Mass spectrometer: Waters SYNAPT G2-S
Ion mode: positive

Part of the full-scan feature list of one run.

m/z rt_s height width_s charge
528.189 777 1.2e3 28 -
316.077 785 1.2e3 11 -
544.164 787 1.2e3 72 1
371.118 799 1.3e3 63 -
387.092 813 1.2e3 29 -
765.632 829 1.2e3 18 -
232.064 830 1.7e3 111 -
764.628 832 2.1e3 18 -
836.232 832 1.3e3 4 -
231.063 835 9.7e3 287 -
332.110 837 1.3e3 32 -
799.237 840 1.4e3 16 -
758.210 841 4.7e4 15 1
487.499 841 3.3e3 19 1
316.081 842 2.3e3 36 -
832.228 848 6.3e4 16 1
514.526 849 2.0e4 23 1
356.065 851 1.4e3 46 -
341.013 855 2.8e3 57 -
150.110 858 3.1e3 218 -
542.558 858 1.2e3 21 -
429.083 860 1.8e3 47 -
281.047 862 3.5e3 90 -
570.588 862 2.5e3 33 -
571.592 864 1.6e3 23 -
282.048 864 1.1e3 44 -
326.961 865 1.4e3 51 -
266.995 865 1.3e3 39 -
821.728 865 1.1e3 24 -
415.030 866 2.3e3 125 -
522.589 867 2.2e3 33 1
794.711 867 1.6e3 24 1
503.099 867 1.1e3 53 -
423.192 868 1.7e3 48 -
808.726 869 2.0e3 25 1
841.656 871 1.8e3 24 -
843.671 873 1.9e3 26 -
346.068 873 1.4e3 11 -
815.639 873 1.3e3 28 -
831.669 874 1.9e3 33 -
